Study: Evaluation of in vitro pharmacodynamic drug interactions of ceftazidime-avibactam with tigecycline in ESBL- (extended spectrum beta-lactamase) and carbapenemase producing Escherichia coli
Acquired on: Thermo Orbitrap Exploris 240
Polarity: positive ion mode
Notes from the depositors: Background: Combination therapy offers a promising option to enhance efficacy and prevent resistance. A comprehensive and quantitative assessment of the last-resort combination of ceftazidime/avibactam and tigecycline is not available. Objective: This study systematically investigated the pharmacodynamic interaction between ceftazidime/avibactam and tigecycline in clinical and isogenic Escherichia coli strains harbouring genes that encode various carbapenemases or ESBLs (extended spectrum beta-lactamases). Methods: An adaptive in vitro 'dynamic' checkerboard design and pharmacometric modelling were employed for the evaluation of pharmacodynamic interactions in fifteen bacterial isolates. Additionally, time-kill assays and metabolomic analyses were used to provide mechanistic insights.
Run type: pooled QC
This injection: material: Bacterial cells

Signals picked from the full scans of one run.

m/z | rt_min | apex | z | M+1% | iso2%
312.1774 | 16.43 | 4.3e6 | 1 | 12 | -
156.5923 | 16.43 | 1.5e6 | 2 | 17 | -
147.1126 | 16.45 | 2.1e6 | - | - | -
173.1338 | 16.46 | 6.4e5 | 2 | 21 | -
132.1017 | 16.51 | 5.0e6 | - | - | -
447.2346 | 16.54 | 3.1e6 | 1 | 22 | 3
86.0962 | 16.55 | 3.1e6 | - | - | -
374.2758 | 16.57 | 5.0e6 | 1 | 17 | 2
90.0548 | 16.57 | 2.1e6 | - | - | -
120.0653 | 16.57 | 1.3e6 | - | - | -
438.2707 | 16.57 | 9.5e5 | - | - | -
266.1609 | 16.61 | 1.2e6 | 1 | 12 | -
285.1686 | 16.63 | 9.2e5 | 1 | 10 | -
70.0650 | 16.65 | 2.1e6 | - | - | -
72.0806 | 16.65 | 1.7e6 | - | - | -
132.1017 | 16.66 | 5.5e6 | - | - | -
86.0963 | 16.66 | 3.4e6 | - | - | -
118.0861 | 16.66 | 2.4e6 | - | - | -
413.2139 | 16.66 | 2.2e6 | 1 | 16 | -
90.0548 | 16.66 | 2.0e6 | - | - | -
207.1106 | 16.66 | 7.2e5 | 2 | 22 | -
74.0599 | 16.68 | 5.3e5 | - | - | -
110.0085 | 16.71 | 2.9e6 | 1 | 4 | 17
152.0358 | 16.71 | 2.0e6 | 1 | 10 | 7
110.0085 | 16.74 | 3.9e6 | 1 | 3 | 13
265.0153 | 16.74 | 2.2e6 | 1 | 22 | 29
241.9993 | 16.74 | 1.5e6 | 1 | 25 | 29
223.9888 | 16.74 | 1.5e6 | 1 | 21 | 24
128.0190 | 16.74 | 1.4e6 | 1 | 4 | 14
123.0401 | 16.74 | 1.2e6 | 1 | 5 | -
111.0093 | 16.74 | 5.5e5 | - | - | -
169.0455 | 16.75 | 1.3e6 | 1 | 6 | 17
70.0650 | 16.78 | 1.9e6 | - | - | -
72.0806 | 16.83 | 1.6e6 | - | - | -
90.0548 | 16.85 | 2.0e6 | - | - | -
104.0704 | 16.86 | 8.8e5 | - | - | -
90.0548 | 16.92 | 2.0e6 | - | - | -
132.1017 | 16.94 | 5.1e6 | - | - | -
86.0962 | 16.94 | 3.1e6 | - | - | -
120.0653 | 16.94 | 1.3e6 | - | - | -
413.2251 | 16.99 | 1.9e6 | 1 | 15 | -
207.1162 | 16.99 | 5.2e5 | 2 | 17 | -
683.8233 | 17.02 | 1.1e6 | 2 | 63 | -
306.1532 | 17.03 | 1.1e6 | 1 | 17 | -
156.0765 | 17.05 | 3.7e6 | 1 | 6 | -
90.0548 | 17.05 | 2.2e6 | - | - | -
285.1686 | 17.05 | 2.1e6 | 1 | 7 | -
266.1609 | 17.05 | 1.6e6 | 1 | 13 | -
567.3352 | 17.05 | 7.7e5 | 1 | 28 | -
322.1271 | 17.05 | 7.0e5 | 1 | 11 | -
584.8117 | 17.05 | 6.5e5 | 2 | 52 | -
86.0963 | 17.06 | 3.0e6 | - | - | -
508.2905 | 17.06 | 5.2e5 | 1 | 18 | -
72.0806 | 17.08 | 1.7e6 | - | - | -
284.1795 | 17.08 | 8.7e5 | - | - | -
70.0650 | 17.09 | 2.1e6 | - | - | -
128.0704 | 17.09 | 5.5e5 | - | - | -
166.0860 | 17.11 | 3.0e6 | - | - | -
147.1126 | 17.11 | 1.7e6 | - | - | -
120.0653 | 17.12 | 1.5e6 | - | - | -
369.1989 | 17.12 | 5.9e5 | 1 | 20 | 11
86.0962 | 17.14 | 3.2e6 | - | - | -
72.0806 | 17.15 | 1.6e6 | - | - | -
90.0548 | 17.17 | 1.9e6 | - | - | -
491.7871 | 17.17 | 9.9e5 | 2 | 54 | -
132.1017 | 17.22 | 5.0e6 | - | - | -
147.1126 | 17.25 | 1.6e6 | - | - | -
86.0962 | 17.26 | 3.1e6 | - | - | -
72.0806 | 17.26 | 1.6e6 | - | - | -
376.2550 | 17.34 | 6.4e5 | - | - | -
90.0548 | 17.37 | 2.0e6 | - | - | -
404.2499 | 17.40 | 1.2e6 | 1 | 19 | -
72.0806 | 17.42 | 1.5e6 | - | - | -
90.0548 | 17.43 | 2.0e6 | - | - | -
118.0861 | 17.45 | 2.3e6 | - | - | -
438.2706 | 17.52 | 2.0e6 | 1 | 24 | 4
132.1017 | 17.54 | 4.9e6 | - | - | -
72.0806 | 17.54 | 1.5e6 | - | - | -
219.6390 | 17.54 | 9.6e5 | 2 | 23 | -
86.0963 | 17.56 | 3.1e6 | - | - | -
166.0860 | 17.56 | 3.1e6 | - | - | -
130.0860 | 17.56 | 7.2e5 | - | - | -
90.0548 | 17.62 | 2.1e6 | - | - | -
130.0860 | 17.63 | 6.8e5 | - | - | -
72.0806 | 17.65 | 1.6e6 | - | - | -
132.1017 | 17.66 | 5.0e6 | - | - | -
90.0548 | 17.68 | 2.1e6 | - | - | -
132.1017 | 17.73 | 5.0e6 | - | - | -
120.0653 | 17.74 | 1.5e6 | - | - | -
166.0860 | 17.77 | 3.2e6 | 1 | 1 | 1
86.0963 | 17.79 | 2.9e6 | - | - | -
70.0650 | 17.79 | 2.0e6 | - | - | -
72.0806 | 17.79 | 1.6e6 | - | - | -
147.1126 | 17.79 | 1.1e6 | - | - | -
104.0704 | 17.79 | 9.7e5 | - | - | -
74.0599 | 17.79 | 5.3e5 | - | - | -
90.0548 | 17.82 | 2.2e6 | - | - | -
70.0650 | 17.83 | 2.0e6 | - | - | -
130.0861 | 17.87 | 6.1e5 | - | - | -
86.0963 | 17.88 | 2.8e6 | - | - | -
